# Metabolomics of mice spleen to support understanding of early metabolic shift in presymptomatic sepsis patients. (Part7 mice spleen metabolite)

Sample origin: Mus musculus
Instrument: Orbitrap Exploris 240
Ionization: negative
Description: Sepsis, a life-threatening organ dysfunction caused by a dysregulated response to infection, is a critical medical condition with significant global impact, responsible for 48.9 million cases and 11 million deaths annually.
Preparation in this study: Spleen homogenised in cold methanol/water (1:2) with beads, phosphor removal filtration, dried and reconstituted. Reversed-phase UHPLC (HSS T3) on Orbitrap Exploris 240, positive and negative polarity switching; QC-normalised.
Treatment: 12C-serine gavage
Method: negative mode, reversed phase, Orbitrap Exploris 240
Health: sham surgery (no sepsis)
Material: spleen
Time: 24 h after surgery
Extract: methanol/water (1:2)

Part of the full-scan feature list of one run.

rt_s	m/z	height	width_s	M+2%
72	118.051	3.3e6	3	-
72	225.099	1.7e6	3	-
72	74.025	6.8e5	3	-
73	173.104	6.2e6	3	-
73	219.062	5.8e6	3	-
73	245.043	3.8e6	3	1
73	131.083	1.7e6	3	-
73	202.084	1.1e6	3	-
73	146.046	2.2e7	3	1
73	189.052	2.9e6	3	-
73	302.101	2.6e6	3	-
73	128.035	1.9e6	3	-
73	165.040	1.4e6	3	-
73	242.080	1.2e6	3	-
73	102.056	7.8e5	3	-
73	171.041	7.6e5	3	-
74	300.040	1.2e6	3	-
74	179.056	8.4e5	6	-
74	367.105	6.4e5	5	-
74	246.073	6.1e5	3	-
74	126.905	1.7e7	2	-
74	205.083	3.7e6	3	1
74	316.739	1.9e6	3	-
74	318.737	8.4e5	3	-
74	306.969	6.5e5	3	-
75	232.094	1.3e6	4	-
75	224.803	1.2e6	3	-
75	226.801	9.5e5	3	-
75	333.178	8.6e5	3	-
76	215.033	1.8e6	6	35
76	247.057	7.6e5	3	-
76	229.047	5.6e5	3	-
76	203.067	4.9e6	3	-
77	112.986	3.4e6	11	-
77	293.049	7.5e5	4	-
77	323.060	6.6e5	3	-
78	160.842	9.0e5	3	91
78	146.939	7.1e5	23	-
79	244.142	9.7e5	3	-
80	185.022	1.1e7	3	1
80	256.060	4.6e6	3	31
80	406.112	3.1e6	3	-
80	334.076	2.0e6	3	2
80	175.072	1.7e6	3	-
80	216.099	1.6e6	3	-
80	233.078	1.6e6	3	-
80	145.062	9.9e5	3	-
80	309.887	8.0e5	3	-
80	283.078	6.9e5	3	-
80	273.911	6.1e5	5	-
82	301.163	6.1e5	3	-
82	68.996	1.0e6	15	-
83	300.040	1.8e6	3	4
84	189.088	1.5e6	3	-
84	273.121	6.4e5	3	-
84	246.110	9.6e5	3	-
85	261.073	1.7e6	3	-
87	233.078	2.6e6	3	1
87	287.052	1.9e6	3	-
87	235.040	7.6e5	3	5
87	185.057	6.7e5	3	-
88	159.078	5.2e6	3	-
88	302.147	1.7e6	3	-
88	380.168	1.5e6	2	-
88	203.067	1.5e6	3	-
88	219.099	1.4e6	3	-
88	68.996	7.4e5	19	-
88	256.059	1.6e6	3	31
88	334.076	1.5e6	3	-
91	178.978	7.8e5	5	11
91	206.973	6.6e5	5	-
91	225.897	1.2e6	3	-
91	215.869	9.8e5	3	-
91	135.902	9.6e5	3	-
91	125.873	8.1e5	3	-
91	217.866	6.2e5	3	-
93	247.094	6.5e6	2	-
93	425.081	2.9e6	2	-
93	231.932	2.8e6	3	-
93	261.073	2.4e6	3	-
93	187.942	2.2e6	3	-
93	243.062	2.1e6	2	-
93	274.105	2.0e6	3	-
93	189.088	1.7e6	3	-
93	244.167	1.6e6	2	-
93	159.078	1.4e6	3	-
93	199.072	1.4e6	2	-
93	203.067	1.3e6	3	-
93	383.077	1.1e6	2	-
93	88.040	1.1e6	3	-
93	216.099	9.9e5	3	-
93	202.079	8.9e5	3	-
93	191.050	8.5e5	2	-
93	111.009	8.1e5	2	-
93	229.083	8.0e5	2	-
93	219.099	7.1e5	3	-
93	185.057	6.1e5	3	-
93	233.078	5.7e5	3	-
93	260.089	5.6e5	3	-
94	226.996	1.2e7	3	34
